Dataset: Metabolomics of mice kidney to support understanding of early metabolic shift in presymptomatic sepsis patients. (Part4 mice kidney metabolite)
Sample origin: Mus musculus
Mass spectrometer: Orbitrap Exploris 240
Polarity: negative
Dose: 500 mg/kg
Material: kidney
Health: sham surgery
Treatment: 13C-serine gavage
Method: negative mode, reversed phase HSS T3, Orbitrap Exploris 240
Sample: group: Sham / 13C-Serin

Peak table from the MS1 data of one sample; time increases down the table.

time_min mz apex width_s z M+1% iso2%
6.06 277.935 5.1e4 3 - - -
6.06 350.172 4.4e4 3 - - -
6.07 584.758 1.7e5 3 2 46 -
6.07 339.992 1.2e5 2 - - -
6.07 350.021 1.1e5 3 - - -
6.07 438.073 9.2e4 3 - - -
6.07 407.144 8.7e4 2 - - -
6.07 428.044 7.9e4 3 - - -
6.07 473.187 5.6e4 3 - - -
6.07 420.013 4.2e4 3 - - -
6.08 467.263 1.7e5 3 - - -
6.08 171.012 1.1e5 4 - - -
6.09 212.002 1.7e5 4 - - -
6.09 334.144 1.1e5 3 - - -
6.09 378.038 6.0e4 3 - - -
6.10 128.878 1.8e5 53 - - -
6.10 302.172 1.2e5 3 - - -
6.10 487.252 6.4e4 2 - - -
6.11 354.020 3.5e5 3 - - -
6.11 356.017 2.0e5 3 - - -
6.11 269.067 1.1e5 3 - - -
6.11 444.196 1.0e5 3 - - -
6.12 357.251 9.7e4 3 - - -
6.12 674.343 7.9e4 3 2 74 -
6.12 377.027 4.3e4 5 - - -
6.14 406.050 2.8e5 3 - - -
6.14 288.157 2.8e5 3 1 13 -
6.14 346.162 2.2e5 3 1 13 -
6.14 396.021 2.2e5 3 - - -
6.14 385.993 1.4e5 3 - - -
6.14 315.117 9.1e4 5 - - -
6.14 320.162 8.9e4 3 - - -
6.14 387.989 8.5e4 2 - - -
6.14 329.183 7.6e4 3 - - -
6.14 599.316 6.6e4 3 1 24 -
6.14 201.124 5.3e4 6 - - -
6.14 102.934 5.1e4 26 - - -
6.15 274.120 1.3e5 3 - - -
6.15 408.178 1.2e5 3 1 29 -
6.15 375.121 9.9e4 3 - - -
6.15 638.825 8.4e4 3 2 58 -
6.15 394.198 7.7e4 3 - - -
6.15 491.291 5.5e4 3 - - -
6.16 349.013 3.1e5 3 1 14 -
6.16 300.193 1.8e5 3 - - -
6.16 271.070 1.4e5 3 - - -
6.16 260.104 1.4e5 3 - - -
6.16 338.984 1.1e5 3 - - -
6.16 337.976 1.1e5 3 - - -
6.16 485.224 1.0e5 6 1 28 -
6.16 394.011 9.6e4 2 - - -
6.16 875.419 9.3e4 3 2 71 -
6.16 417.000 8.3e4 3 - - -
6.16 506.944 7.9e4 2 - - -
6.16 378.167 7.1e4 3 1 28 -
6.16 245.114 7.0e4 3 - - -
6.16 414.186 6.9e4 3 - - -
6.16 286.177 6.9e4 2 - - -
6.16 350.172 6.6e4 3 - - -
6.16 472.278 6.5e4 3 - - -
6.16 328.955 5.7e4 3 - - -
6.16 494.943 5.6e4 3 - - -
6.16 431.288 4.8e4 4 - - -
6.16 930.978 4.7e4 3 2 98 -
6.16 302.136 4.2e4 8 - - -
6.17 459.319 2.9e5 2 - - -
6.17 366.215 1.3e5 3 - - -
6.17 642.322 1.3e5 3 - - -
6.17 329.081 1.3e5 5 - - -
6.17 343.148 1.2e5 3 - - -
6.17 385.257 1.1e5 3 - - -
6.17 145.051 1.1e5 5 - - -
6.17 319.052 1.0e5 3 - - -
6.17 355.028 9.7e4 5 - - -
6.17 558.236 9.7e4 2 - - -
6.17 297.143 9.0e4 5 - - -
6.17 471.207 7.4e4 3 - - -
6.17 357.025 6.9e4 5 - - -
6.17 370.083 6.7e4 3 - - -
6.17 393.191 4.8e4 3 - - -
6.17 371.230 4.3e4 5 - - -
6.17 480.294 4.3e4 2 - - -
6.18 552.782 1.1e5 3 - - -
6.18 318.167 8.7e4 3 - - -
6.18 402.150 7.8e4 9 - - -
6.18 287.023 7.7e4 3 - - -
6.18 859.909 5.6e4 3 - - -
6.18 432.160 4.7e4 3 - - -
6.19 509.213 2.5e5 3 - - -
6.19 117.056 1.3e5 3 - - -
6.19 587.230 1.1e5 2 - - -
6.19 536.233 7.6e4 3 - - -
6.19 511.211 7.4e4 3 - - -
6.19 142.051 7.4e4 3 - - -
6.19 148.044 6.0e4 3 - - -
6.19 519.242 4.6e4 3 - - -
6.20 370.002 3.4e5 3 1 19 31
6.20 364.036 3.4e5 3 - - -
6.20 354.008 3.3e5 3 - - -
6.20 359.974 2.1e5 3 1 26 56
6.20 379.112 2.1e5 3 - - -
6.20 389.984 1.6e5 2 1 27 -
6.20 335.034 1.2e5 3 - - -
6.20 306.004 1.0e5 3 - - -
6.20 356.004 7.9e4 3 - - -
6.20 333.107 7.3e4 3 - - -
6.20 273.978 7.0e4 3 - - -
6.20 325.005 6.5e4 3 - - -
6.20 303.096 6.1e4 3 - - -
6.20 399.189 4.9e4 3 - - -
6.20 269.984 4.8e4 3 - - -
6.20 311.952 4.6e4 3 - - -
6.20 295.976 4.5e4 3 - - -
6.20 281.948 4.4e4 3 - - -
6.21 319.984 2.8e5 3 - - -
6.21 274.986 1.9e5 3 - - -
6.21 309.955 1.8e5 3 - - -
6.21 254.928 1.5e5 3 1 20 61
6.21 691.817 1.5e5 3 2 77 -
6.21 733.387 1.2e5 3 2 68 -
6.21 259.130 1.0e5 3 - - -
6.21 197.043 7.3e4 3 - - -
6.21 218.952 7.0e4 3 - - -
6.21 277.935 6.9e4 3 - - -
6.21 420.916 6.6e4 3 - - -
6.21 272.162 6.5e4 3 - - -
6.21 287.964 6.4e4 3 - - -
6.21 266.954 6.1e4 3 - - -
6.21 416.165 6.1e4 7 - - -
6.21 338.149 6.0e4 5 - - -
6.21 228.981 5.8e4 3 - - -
6.21 214.033 5.0e4 4 - - -
6.21 291.030 4.7e4 3 - - -
6.21 291.976 4.7e4 3 - - -
6.21 220.967 4.4e4 3 - - -
6.21 258.146 4.3e4 3 - - -
6.22 470.226 1.1e5 3 1 27 -
6.22 388.173 1.0e5 2 - - -
6.22 582.363 1.0e5 3 - - -
6.22 392.183 9.0e4 3 - - -
6.22 360.177 4.3e4 5 - - -
6.22 517.288 4.2e4 3 - - -
6.24 501.218 2.8e5 3 1 20 -
6.24 219.845 1.2e5 9 - - -
6.24 423.202 1.2e5 4 1 19 40
6.24 205.840 9.1e4 18 - - -
6.24 450.221 7.1e4 3 - - -
6.24 433.231 4.6e4 3 - - -
6.24 387.225 4.5e4 6 - - -
6.24 161.850 4.5e4 12 - - -
6.25 322.118 2.7e5 3 - - -
6.25 302.172 1.3e5 3 - - -
6.25 254.115 1.3e5 3 - - -
6.25 349.136 1.0e5 3 - - -
6.25 324.114 8.1e4 3 - - -
6.25 827.500 7.8e4 3 - - -
6.25 242.997 5.6e4 3 - - -
6.25 373.209 4.8e4 3 - - -
6.26 406.050 1.8e5 3 - - -
6.26 322.141 1.6e5 3 - - -
6.26 396.021 1.5e5 3 - - -
6.26 330.167 1.4e5 5 - - -
6.26 460.191 1.1e5 2 - - -
6.26 444.196 8.9e4 3 - - -
6.26 385.993 7.7e4 3 - - -
6.26 382.175 7.5e4 2 - - -
6.26 398.018 6.1e4 3 - - -
6.26 240.855 5.9e4 17 - - -
6.26 387.989 4.8e4 2 - - -
6.27 605.258 8.7e4 3 - - -
6.27 273.008 6.9e4 3 - - -
6.27 366.180 6.4e4 3 - - -
6.27 364.152 5.2e4 3 - - -
6.28 207.837 1.0e5 9 - - -
6.28 138.907 9.5e4 87 - - -
6.28 429.235 7.1e4 3 - - -
6.28 759.890 6.2e4 3 - - -
6.28 252.088 4.3e4 5 - - -
6.29 261.088 3.1e5 3 1 12 -
6.29 753.474 1.3e5 3 - - -
6.29 245.013 1.2e5 3 - - -
6.29 92.920 6.6e4 90 - - -
6.29 515.235 5.7e4 6 - - -
6.29 471.207 5.4e4 3 - - -
6.30 273.146 1.9e5 3 1 15 -
6.30 311.943 1.6e5 3 - - -
6.30 301.914 1.0e5 3 - - -
6.30 748.359 7.9e4 2 - - -
6.30 358.198 7.0e4 3 - - -
6.30 542.244 6.9e4 3 - - -
6.30 303.913 6.6e4 13 - - -
6.31 778.927 1.1e5 3 2 83 -
6.31 300.193 1.0e5 3 - - -
6.31 193.877 9.6e4 53 - - -
6.31 657.358 6.9e4 3 - - -
6.31 303.004 5.8e4 3 - - -
6.31 369.178 4.7e4 3 - - -
6.32 329.081 3.3e5 3 - - -
6.32 343.148 2.8e5 3 - - -
6.32 328.073 2.5e5 3 - - -
